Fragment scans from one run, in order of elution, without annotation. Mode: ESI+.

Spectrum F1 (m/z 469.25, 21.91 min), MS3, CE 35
m/z	Int.
197.074	0.097
225.152	0.028
243.140	0.315
356.176	0.159
423.145	0.715
441.068	0.341
451.178	1.000

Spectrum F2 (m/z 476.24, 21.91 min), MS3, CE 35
m/z	Int.
253.122	0.221
285.214	0.099
301.251	0.513
305.228	0.028
329.085	1.000
345.125	0.072
346.379	0.032
347.359	0.044
362.151	0.070
390.131	0.153
415.242	0.526
430.321	0.042
431.311	0.108
432.184	0.134
440.924	0.034
442.088	0.185
458.167	0.216
459.140	0.286

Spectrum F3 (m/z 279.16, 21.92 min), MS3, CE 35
m/z	Int.
103.955	0.255
130.086	0.159
131.456	0.055
148.047	1.000
149.892	0.063
185.590	0.020
231.174	0.080
233.591	0.031
243.271	0.038
261.171	0.219
262.172	0.343

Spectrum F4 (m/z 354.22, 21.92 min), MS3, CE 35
m/z	Int.
196.880	0.102
207.221	0.075
224.991	1.000
326.091	0.312

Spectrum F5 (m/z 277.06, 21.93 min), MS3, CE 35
m/z	Int.
259.103	1.000

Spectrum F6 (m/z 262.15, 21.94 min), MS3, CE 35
m/z	Int.
114.014	0.095
121.017	0.117
141.758	0.024
147.015	0.308
215.975	0.035
220.179	0.089
234.055	1.000

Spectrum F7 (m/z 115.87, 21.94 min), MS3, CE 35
m/z	Int.
69.973	1.000
90.628	0.020

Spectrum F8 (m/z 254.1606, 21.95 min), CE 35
m/z	Int.
194.156	0.736
195.166	1.000
212.103	0.041
220.102	0.052
237.203	0.560

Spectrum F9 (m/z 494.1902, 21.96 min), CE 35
m/z	Int.
199.096	0.028
216.070	0.294
271.015	0.050
279.108	0.724
303.332	0.035
318.762	0.231
329.082	0.111
329.952	0.047
347.115	0.587
380.200	0.028
421.822	0.047
428.012	0.022
442.062	0.023
459.198	0.097
476.267	1.000
477.340	0.163

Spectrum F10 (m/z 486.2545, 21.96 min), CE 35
m/z	Int.
183.159	0.022
210.996	0.104
222.972	0.023
226.161	0.037
241.190	0.145
258.106	0.767
259.179	0.554
276.194	0.408
321.292	0.054
339.232	0.108
357.178	0.025
373.220	1.000
398.970	0.077
467.656	0.026
468.306	0.127
469.286	0.029

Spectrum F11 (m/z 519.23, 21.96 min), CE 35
m/z	Int.
148.088	0.049
197.056	0.082
224.979	0.298
241.121	0.161
259.105	0.825
277.181	0.709
326.144	0.093
354.164	1.000
372.134	0.367
384.224	0.056
385.417	0.042
402.160	0.041
403.277	0.038
465.152	0.073
483.247	0.328
501.170	0.623
509.462	0.241
510.652	0.029

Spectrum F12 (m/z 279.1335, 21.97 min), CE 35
m/z	Int.
115.950	0.414
136.010	0.283
147.009	0.039
150.051	0.029
166.844	0.035
220.130	0.020
234.230	0.053
261.189	0.060
262.067	1.000

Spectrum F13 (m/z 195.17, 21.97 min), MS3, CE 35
m/z	Int.
97.893	0.078
125.086	0.136
152.834	0.023
167.074	1.000

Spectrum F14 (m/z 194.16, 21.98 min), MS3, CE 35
m/z	Int.
69.922	0.059
96.995	0.055
124.944	0.031
166.085	1.000
167.111	0.071
176.100	0.026
177.135	0.040

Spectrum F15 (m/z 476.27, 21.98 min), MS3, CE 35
m/z	Int.
198.006	0.034
216.414	0.025
253.088	0.219
261.078	0.032
285.168	0.069
301.161	0.462
305.000	0.080
312.196	0.052
329.067	1.000
346.035	0.044
362.174	0.089
390.186	0.122
415.238	0.498
431.500	0.190
432.492	0.109
442.110	0.142
458.237	0.242
459.177	0.251

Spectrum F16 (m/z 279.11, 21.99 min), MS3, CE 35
m/z	Int.
103.968	0.219
129.980	0.036
148.064	1.000
231.060	0.051
244.149	0.028
261.179	0.114
262.115	0.227

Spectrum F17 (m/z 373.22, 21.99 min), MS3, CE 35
m/z	Int.
115.135	0.025
198.234	0.110
226.102	1.000
258.346	0.059
259.275	0.034
276.028	0.135
355.268	0.078
356.254	0.480

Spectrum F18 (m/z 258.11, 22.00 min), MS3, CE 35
m/z	Int.
82.914	0.069
129.027	0.511
212.124	0.666
213.095	0.022
240.085	1.000

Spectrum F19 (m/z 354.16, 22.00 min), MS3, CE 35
m/z	Int.
128.070	0.022
179.513	0.031
197.135	0.176
207.059	0.029
225.049	1.000
308.152	0.056
326.208	0.284
336.491	0.062

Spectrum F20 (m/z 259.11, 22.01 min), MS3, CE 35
m/z	Int.
213.105	0.043
241.097	1.000

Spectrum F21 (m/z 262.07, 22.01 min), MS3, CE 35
m/z	Int.
113.905	0.126
120.958	0.105
147.018	0.470
216.125	0.046
220.212	0.054
234.122	1.000

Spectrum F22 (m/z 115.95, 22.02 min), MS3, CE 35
m/z	Int.
69.994	1.000

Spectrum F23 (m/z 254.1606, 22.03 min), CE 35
m/z	Int.
194.154	0.793
195.092	1.000
212.085	0.042
220.144	0.037
237.181	0.592

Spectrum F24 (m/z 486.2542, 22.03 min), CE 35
m/z	Int.
183.170	0.025
210.867	0.099
213.089	0.047
226.032	0.034
241.043	0.207
242.192	0.026
258.109	0.741
259.150	0.501
276.191	0.340
321.382	0.040
339.196	0.190
356.184	0.033
373.217	1.000
398.920	0.136
440.243	0.029
468.275	0.155
469.293	0.040
477.806	0.042

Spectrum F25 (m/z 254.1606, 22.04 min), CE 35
m/z	Int.
194.090	0.505
195.078	1.000
196.152	0.354
212.130	0.029
220.092	0.038
237.124	0.414
238.118	0.195

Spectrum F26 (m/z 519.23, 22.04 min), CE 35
m/z	Int.
148.078	0.037
197.041	0.054
224.988	0.326
241.117	0.235
243.105	0.059
259.063	0.789
277.139	0.708
326.175	0.068
354.131	1.000
372.179	0.498
384.140	0.047
402.102	0.055
403.156	0.058
465.216	0.051
483.137	0.229
501.146	0.573
509.354	0.151
510.058	0.098

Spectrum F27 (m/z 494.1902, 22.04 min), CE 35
m/z	Int.
198.974	0.044
216.031	0.374
217.138	0.068
270.913	0.065
279.077	0.876
280.137	0.285
303.168	0.033
318.877	0.373
319.952	0.080
329.175	0.167
330.144	0.115
347.113	0.709
348.222	0.277
459.231	0.106
460.092	0.051
476.246	1.000
477.233	0.774
478.326	0.126

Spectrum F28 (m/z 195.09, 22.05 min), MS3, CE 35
m/z	Int.
98.027	0.079
125.034	0.122
152.944	0.022
167.033	1.000

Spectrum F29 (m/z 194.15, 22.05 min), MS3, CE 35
m/z	Int.
96.967	0.064
125.112	0.024
166.055	1.000
167.069	0.055
177.232	0.022

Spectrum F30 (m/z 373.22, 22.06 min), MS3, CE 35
m/z	Int.
198.115	0.117
226.117	1.000
258.119	0.051
276.189	0.058
355.181	0.116
356.164	0.361

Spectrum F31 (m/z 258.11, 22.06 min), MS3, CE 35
m/z	Int.
82.892	0.103
129.055	0.526
212.173	1.000
240.125	0.709

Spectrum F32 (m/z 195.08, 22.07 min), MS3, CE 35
m/z	Int.
97.999	0.076
125.090	0.095
167.006	1.000

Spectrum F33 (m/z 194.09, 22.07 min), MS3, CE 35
m/z	Int.
69.825	0.023
96.891	0.066
124.976	0.035
166.051	1.000
176.178	0.027
177.135	0.057

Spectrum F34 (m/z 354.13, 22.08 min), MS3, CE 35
m/z	Int.
101.866	0.073
197.166	0.307
224.962	1.000
326.148	0.156
336.354	0.029
337.207	0.021

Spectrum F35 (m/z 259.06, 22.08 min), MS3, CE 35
m/z	Int.
213.083	0.047
223.012	0.043
241.038	1.000

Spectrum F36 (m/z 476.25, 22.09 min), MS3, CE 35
m/z	Int.
135.910	0.130
214.339	0.503
243.432	0.114
253.316	0.687
280.292	0.137
300.929	0.298
301.912	0.053
316.724	0.042
329.202	1.000
362.287	0.063
403.330	0.089
412.346	0.091
415.282	0.967
430.080	0.089
431.040	0.292
442.238	0.146
458.409	0.099
459.146	0.176

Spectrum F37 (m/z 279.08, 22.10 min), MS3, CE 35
m/z	Int.
103.987	0.115
130.067	0.037
131.473	0.024
147.933	1.000
149.980	0.028
231.084	0.035
233.241	0.043
260.887	0.051
262.207	0.220

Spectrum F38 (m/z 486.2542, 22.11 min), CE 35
m/z	Int.
211.077	0.086
226.153	0.051
241.042	0.176
258.102	0.748
259.109	0.542
276.190	0.342
321.198	0.062
339.271	0.115
356.254	0.023
357.256	0.027
373.204	1.000
383.388	0.021
398.838	0.121
440.241	0.022
468.257	0.170
469.087	0.049
477.176	0.030

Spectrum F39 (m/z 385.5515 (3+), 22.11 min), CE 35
m/z	Int.
244.161	0.153
327.775	0.136
336.998	0.360
342.722	0.114
348.494	0.136
370.637	0.614
374.071	0.262
431.937	0.403
447.563	0.250
456.537	1.000
464.304	0.191
470.112	0.238
496.072	0.116
501.159	0.140
505.047	0.491
507.352	0.254
509.567	0.215
513.689	0.269

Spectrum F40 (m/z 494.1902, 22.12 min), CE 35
m/z	Int.
216.121	0.290
217.130	0.161
271.327	0.052
272.014	0.044
279.086	0.444
280.099	0.522
318.865	0.179
319.880	0.220
329.094	0.093
330.169	0.114
347.085	0.320
348.148	0.374
433.370	0.042
460.280	0.125
476.218	0.271
477.271	1.000
478.352	0.200
482.696	0.046

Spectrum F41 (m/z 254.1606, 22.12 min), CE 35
m/z	Int.
194.115	0.530
195.074	1.000
196.081	0.364
212.112	0.040
213.216	0.027
220.119	0.034
237.086	0.387
238.146	0.256

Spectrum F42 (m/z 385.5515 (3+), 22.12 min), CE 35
m/z	Int.
244.122	0.155
327.707	0.090
336.990	0.303
342.799	0.090
370.634	0.501
373.987	0.185
432.113	0.108
447.579	0.208
456.553	1.000
464.435	0.078
500.854	0.083
504.847	0.287
505.561	0.175
507.477	0.114
509.560	0.252
513.341	0.165
514.035	0.149
569.721	0.107

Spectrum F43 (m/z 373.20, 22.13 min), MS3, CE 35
m/z	Int.
165.028	0.021
198.063	0.053
226.034	1.000
244.343	0.020
258.143	0.103
259.014	0.046
276.119	0.137
355.194	0.129
356.307	0.513

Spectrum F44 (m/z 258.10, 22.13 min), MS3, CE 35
m/z	Int.
82.906	0.178
128.938	0.284
148.203	0.025
212.100	0.523
240.218	1.000

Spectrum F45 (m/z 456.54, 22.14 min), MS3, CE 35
m/z	Int.
235.064	0.025
388.031	0.085
433.833	0.023
438.531	0.059
439.284	0.025
442.211	0.026
447.538	1.000
448.387	0.067

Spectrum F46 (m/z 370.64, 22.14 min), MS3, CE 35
m/z	Int.
199.271	0.021
303.210	0.039
322.130	0.040
323.293	0.078
327.516	0.308
337.022	1.000
338.095	0.024
341.972	0.295
342.755	0.025
352.852	0.027
362.711	0.098

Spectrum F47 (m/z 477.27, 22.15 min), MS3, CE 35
m/z	Int.
254.240	0.116
285.312	0.055
301.478	0.214
302.232	0.373
313.166	0.057
319.414	0.108
320.114	0.075
329.202	0.583
330.128	1.000
389.268	0.058
415.347	0.060
416.224	0.319
432.428	0.201
433.273	0.068
442.456	0.078
443.202	0.126
459.276	0.153
460.266	0.293

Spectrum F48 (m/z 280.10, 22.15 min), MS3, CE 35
m/z	Int.
103.980	0.243
104.895	0.288
148.195	0.676
149.058	1.000
234.216	0.088
261.914	0.985
262.988	0.136

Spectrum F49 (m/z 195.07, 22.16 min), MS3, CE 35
m/z	Int.
69.921	0.024
97.999	0.081
125.050	0.113
167.095	1.000

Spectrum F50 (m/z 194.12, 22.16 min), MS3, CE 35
m/z	Int.
70.007	0.023
96.849	0.078
125.079	0.040
166.119	1.000
167.154	0.034
176.155	0.034
177.169	0.033

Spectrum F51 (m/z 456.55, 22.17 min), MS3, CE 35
m/z	Int.
235.079	0.043
387.807	0.096
433.763	0.025
438.892	0.141
447.502	1.000
448.444	0.131

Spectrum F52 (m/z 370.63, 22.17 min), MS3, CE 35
m/z	Int.
317.248	0.124
326.879	0.111
327.846	0.049
331.305	0.031
336.353	0.046
337.036	1.000
337.743	0.181
341.992	0.416
342.727	0.260
362.920	0.085
365.719	0.041

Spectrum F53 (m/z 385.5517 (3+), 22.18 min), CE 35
m/z	Int.
244.124	0.141
327.786	0.157
337.028	0.451
342.875	0.117
348.618	0.077
370.691	0.604
374.096	0.170
432.011	0.097
447.605	0.241
456.538	1.000
469.884	0.057
496.519	0.064
500.964	0.086
505.015	0.542
507.366	0.070
509.550	0.245
513.618	0.264
569.594	0.176

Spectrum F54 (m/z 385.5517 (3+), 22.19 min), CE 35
m/z	Int.
227.172	0.054
244.157	0.143
327.716	0.145
337.040	0.310
342.794	0.076
370.712	0.549
374.070	0.167
447.593	0.175
456.546	1.000
496.138	0.112
500.967	0.082
505.063	0.480
509.395	0.149
510.117	0.099
513.267	0.117
514.050	0.116
569.390	0.052
570.018	0.065

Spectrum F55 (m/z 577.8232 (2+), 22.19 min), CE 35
m/z	Int.
235.166	0.032
244.172	0.094
458.381	0.026
496.297	0.040
505.046	0.050
509.532	0.302
559.942	0.100
569.097	1.000
807.543	0.039
893.636	0.199
894.623	0.071
911.711	0.128
912.715	0.051
920.671	0.070
921.607	0.022
1017.648	0.022

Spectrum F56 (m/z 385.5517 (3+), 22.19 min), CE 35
m/z	Int.
244.168	0.117
327.857	0.105
337.188	0.438
342.732	0.141
370.655	0.584
371.413	0.095
374.098	0.211
379.881	0.200
447.611	0.180
456.538	1.000
457.463	0.135
496.017	0.093
500.784	0.096
505.086	0.448
509.586	0.292
513.249	0.148
514.070	0.120
569.359	0.064

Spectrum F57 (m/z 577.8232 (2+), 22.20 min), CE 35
m/z	Int.
235.059	0.030
244.263	0.068
509.592	0.250
560.345	0.055
569.127	1.000
569.975	0.118
677.501	0.024
679.464	0.026
893.629	0.084
894.689	0.038
911.615	0.130
912.643	0.064
920.624	0.073

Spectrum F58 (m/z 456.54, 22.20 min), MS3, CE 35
m/z	Int.
235.190	0.031
379.076	0.026
387.853	0.143
388.479	0.028
433.491	0.022
438.773	0.091
439.613	0.020
447.517	1.000
448.371	0.073

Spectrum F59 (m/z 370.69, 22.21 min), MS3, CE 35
m/z	Int.
114.853	0.034
183.495	0.026
235.222	0.032
299.711	0.041
310.771	0.021
326.456	0.041
327.380	0.089
337.098	1.000
339.826	0.051
342.281	0.423
343.094	0.182
345.839	0.155
348.560	0.069
355.527	0.190
363.376	0.031

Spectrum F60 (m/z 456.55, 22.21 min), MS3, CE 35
m/z	Int.
235.208	0.028
330.301	0.026
387.820	0.160
388.550	0.024
401.016	0.034
434.156	0.046
438.833	0.081
439.520	0.023
447.622	1.000
448.430	0.121

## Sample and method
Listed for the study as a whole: food metagenome, blank sample
Instrument: LTQ-FT (Thermo Fisher Scientific)
Sample: organism: food metagenome; food: Cheeses (processed)
Project: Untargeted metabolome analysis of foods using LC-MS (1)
